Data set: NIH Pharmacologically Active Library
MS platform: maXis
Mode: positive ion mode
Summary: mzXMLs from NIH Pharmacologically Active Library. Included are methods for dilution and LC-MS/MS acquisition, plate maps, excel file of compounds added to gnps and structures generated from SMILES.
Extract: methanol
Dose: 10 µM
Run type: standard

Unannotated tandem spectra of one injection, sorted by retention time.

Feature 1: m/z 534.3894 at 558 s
Mz=115.0201; rel=260 | Mz=133.0327; rel=222 | Mz=143.0155; rel=267 | Mz=144.9636; rel=604 | Mz=162.9698; rel=267 | Mz=194.0966; rel=191 | Mz=214.9174; rel=236 | Mz=216.9834; rel=601 | Mz=217.9440; rel=201 | Mz=234.9913; rel=656 | Mz=253.0027; rel=278 | Mz=333.1214; rel=188 | Mz=385.1691; rel=1000 | Mz=386.1801; rel=375 | Mz=394.9303; rel=194 | Mz=403.1794; rel=632 | Mz=444.4043; rel=194 | Mz=487.0631; rel=191

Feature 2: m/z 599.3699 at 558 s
Mz=109.1076; rel=131 | Mz=144.8569; rel=152 | Mz=144.9624; rel=303 | Mz=162.9731; rel=193 | Mz=198.9787; rel=159 | Mz=216.9832; rel=949 | Mz=218.9730; rel=182 | Mz=225.1397; rel=203 | Mz=227.1600; rel=136 | Mz=234.9940; rel=606 | Mz=253.0017; rel=586 | Mz=382.0165; rel=131 | Mz=385.1689; rel=1000 | Mz=386.1738; rel=229 | Mz=387.1760; rel=159 | Mz=403.1826; rel=627 | Mz=404.1724; rel=211 | Mz=599.3652; rel=668

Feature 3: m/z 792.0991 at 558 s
Mz=132.1755; rel=303 | Mz=162.9329; rel=287 | Mz=214.9196; rel=264 | Mz=216.9883; rel=275 | Mz=218.9766; rel=292 | Mz=366.1972; rel=449 | Mz=366.6883; rel=354 | Mz=385.1703; rel=410 | Mz=450.2859; rel=455 | Mz=450.7925; rel=590 | Mz=534.1302; rel=309 | Mz=534.3859; rel=1000 | Mz=534.8790; rel=832 | Mz=535.3921; rel=365 | Mz=535.8904; rel=348 | Mz=536.8752; rel=287 | Mz=731.3868; rel=337 | Mz=733.3976; rel=315

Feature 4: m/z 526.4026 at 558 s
Mz=110.9699; rel=430 | Mz=128.9823; rel=375 | Mz=136.9384; rel=359 | Mz=158.9209; rel=375 | Mz=182.9829; rel=328 | Mz=214.9205; rel=344 | Mz=219.0142; rel=1000 | Mz=221.0211; rel=406 | Mz=228.8852; rel=344 | Mz=237.0294; rel=328 | Mz=247.0930; rel=461 | Mz=311.2917; rel=336 | Mz=344.8882; rel=359 | Mz=362.8852; rel=406 | Mz=378.8371; rel=352 | Mz=407.2206; rel=375 | Mz=425.7975; rel=398 | Mz=462.2443; rel=422

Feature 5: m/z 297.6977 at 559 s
Mz=104.0026; rel=177 | Mz=110.9738; rel=249 | Mz=113.0048; rel=197 | Mz=117.1597; rel=208 | Mz=126.9517; rel=671 | Mz=134.9290; rel=187 | Mz=140.9164; rel=509 | Mz=144.9609; rel=657 | Mz=157.8941; rel=214 | Mz=158.9263; rel=363 | Mz=162.9743; rel=294 | Mz=184.9892; rel=301 | Mz=198.9763; rel=242 | Mz=201.0045; rel=280 | Mz=213.1405; rel=177 | Mz=214.9169; rel=249 | Mz=216.9838; rel=1000 | Mz=234.9962; rel=685

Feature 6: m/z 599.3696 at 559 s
Mz=144.9611; rel=270 | Mz=162.9770; rel=130 | Mz=198.9738; rel=177 | Mz=216.9829; rel=553 | Mz=217.9864; rel=120 | Mz=218.8974; rel=108 | Mz=225.1534; rel=114 | Mz=234.9939; rel=376 | Mz=250.9421; rel=126 | Mz=359.1513; rel=179 | Mz=385.1720; rel=1000 | Mz=386.1766; rel=368 | Mz=403.1786; rel=341 | Mz=404.1853; rel=144 | Mz=419.9045; rel=106 | Mz=492.8396; rel=138 | Mz=547.9455; rel=106 | Mz=599.3663; rel=260

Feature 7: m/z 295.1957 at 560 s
Mz=95.9268; rel=258 | Mz=110.9772; rel=193 | Mz=126.9528; rel=614 | Mz=140.9163; rel=712 | Mz=144.9641; rel=1000 | Mz=146.9608; rel=206 | Mz=158.9249; rel=910 | Mz=160.8918; rel=223 | Mz=162.9737; rel=700 | Mz=167.0054; rel=189 | Mz=176.9352; rel=202 | Mz=186.9206; rel=438 | Mz=198.9710; rel=361 | Mz=211.9102; rel=245 | Mz=214.9140; rel=232 | Mz=216.9834; rel=266 | Mz=225.1431; rel=223 | Mz=234.9935; rel=506

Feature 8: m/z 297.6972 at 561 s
Mz=96.9279; rel=239 | Mz=104.0714; rel=261 | Mz=110.9736; rel=509 | Mz=113.0046; rel=256 | Mz=126.9526; rel=1000 | Mz=140.9157; rel=581 | Mz=144.9599; rel=423 | Mz=158.9248; rel=363 | Mz=162.9731; rel=539 | Mz=173.9066; rel=235 | Mz=178.0971; rel=269 | Mz=180.9873; rel=338 | Mz=198.9704; rel=628 | Mz=214.9127; rel=291 | Mz=216.9819; rel=624 | Mz=232.9234; rel=714 | Mz=234.9914; rel=517 | Mz=253.0083; rel=380

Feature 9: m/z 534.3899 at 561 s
Mz=143.0187; rel=664 | Mz=145.0126; rel=412 | Mz=214.9166; rel=1000 | Mz=216.9881; rel=538 | Mz=218.9855; rel=437 | Mz=226.8842; rel=412 | Mz=234.9934; rel=723 | Mz=319.9015; rel=386 | Mz=344.8143; rel=378 | Mz=345.8832; rel=386 | Mz=366.3590; rel=420 | Mz=371.2704; rel=546 | Mz=385.1734; rel=538 | Mz=389.1727; rel=428 | Mz=410.2813; rel=378 | Mz=419.8101; rel=487 | Mz=423.9391; rel=462 | Mz=487.3268; rel=445

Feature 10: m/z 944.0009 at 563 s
Mz=140.9146; rel=465 | Mz=144.9717; rel=368 | Mz=156.8924; rel=351 | Mz=158.9258; rel=324 | Mz=202.8982; rel=456 | Mz=214.9142; rel=351 | Mz=232.9210; rel=1000 | Mz=236.9128; rel=324 | Mz=246.9051; rel=342 | Mz=268.9301; rel=368 | Mz=379.9145; rel=324 | Mz=533.1136; rel=351 | Mz=538.4208; rel=447 | Mz=612.1981; rel=342 | Mz=617.1772; rel=342 | Mz=618.3546; rel=430 | Mz=717.3370; rel=438 | Mz=730.8819; rel=456

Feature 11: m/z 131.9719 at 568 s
Mz=115.0513; rel=1000 | Mz=115.9669; rel=280

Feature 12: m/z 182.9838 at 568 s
Mz=92.9001; rel=358 | Mz=97.9698; rel=1000 | Mz=98.9610; rel=558 | Mz=99.9307; rel=147 | Mz=100.9280; rel=326 | Mz=101.9463; rel=358 | Mz=109.0037; rel=168 | Mz=112.9538; rel=326 | Mz=115.9797; rel=663 | Mz=116.9678; rel=400 | Mz=122.0569; rel=389 | Mz=126.9604; rel=316 | Mz=126.9941; rel=295 | Mz=138.9722; rel=421 | Mz=141.0678; rel=474 | Mz=141.9538; rel=232 | Mz=163.9150; rel=631 | Mz=163.9532; rel=495

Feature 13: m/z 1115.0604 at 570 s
Mz=112.0881; rel=282 | Mz=168.8776; rel=311 | Mz=176.0258; rel=186 | Mz=177.1076; rel=254 | Mz=178.0199; rel=192 | Mz=192.0169; rel=249 | Mz=193.1244; rel=271 | Mz=194.0309; rel=1000 | Mz=195.0432; rel=175 | Mz=196.0275; rel=475 | Mz=197.0246; rel=249 | Mz=197.0497; rel=181 | Mz=230.2421; rel=232 | Mz=422.6856; rel=198 | Mz=842.3112; rel=226 | Mz=870.5369; rel=226 | Mz=917.4755; rel=209 | Mz=920.4984; rel=203

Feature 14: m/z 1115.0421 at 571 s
Mz=157.9463; rel=107 | Mz=176.0207; rel=86 | Mz=184.1641; rel=83 | Mz=194.0312; rel=1000 | Mz=195.0347; rel=102 | Mz=196.0340; rel=260 | Mz=197.0394; rel=76 | Mz=580.3431; rel=83 | Mz=600.6609; rel=81 | Mz=679.7755; rel=50 | Mz=690.9521; rel=95 | Mz=741.6948; rel=52 | Mz=824.6768; rel=55 | Mz=894.5966; rel=83 | Mz=937.4849; rel=76 | Mz=961.8964; rel=71 | Mz=1000.6881; rel=112 | Mz=1022.9417; rel=62

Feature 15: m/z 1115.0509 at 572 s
Mz=83.1161; rel=226 | Mz=150.9908; rel=129 | Mz=152.0149; rel=129 | Mz=155.1424; rel=142 | Mz=176.0288; rel=187 | Mz=192.0199; rel=200 | Mz=194.0314; rel=1000 | Mz=196.0269; rel=590 | Mz=527.1844; rel=142 | Mz=615.8484; rel=161 | Mz=684.8138; rel=113 | Mz=751.2390; rel=103 | Mz=778.6910; rel=90 | Mz=838.2161; rel=90 | Mz=883.4228; rel=119 | Mz=894.6510; rel=190 | Mz=910.6529; rel=90 | Mz=912.6602; rel=103

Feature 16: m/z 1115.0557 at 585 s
Mz=79.9618; rel=242 | Mz=123.9352; rel=230 | Mz=194.0341; rel=1000 | Mz=195.0347; rel=388 | Mz=196.0350; rel=556 | Mz=197.0468; rel=208 | Mz=204.0309; rel=152 | Mz=396.8583; rel=141 | Mz=506.6935; rel=169 | Mz=684.3226; rel=287 | Mz=746.6454; rel=163 | Mz=793.5723; rel=180 | Mz=841.6289; rel=180 | Mz=857.5595; rel=180 | Mz=896.5608; rel=185 | Mz=906.6429; rel=163 | Mz=940.6733; rel=141 | Mz=991.9602; rel=247

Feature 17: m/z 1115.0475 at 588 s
Mz=49.0593; rel=179 | Mz=54.0233; rel=282 | Mz=65.0441; rel=340 | Mz=159.8859; rel=327 | Mz=185.9756; rel=224 | Mz=194.0322; rel=1000 | Mz=195.0295; rel=551 | Mz=196.0313; rel=468 | Mz=197.0317; rel=231 | Mz=213.9867; rel=186 | Mz=398.2362; rel=218 | Mz=675.8479; rel=205 | Mz=724.5686; rel=167 | Mz=821.6107; rel=346 | Mz=844.5792; rel=154 | Mz=864.0782; rel=179 | Mz=872.5590; rel=160 | Mz=904.1533; rel=256
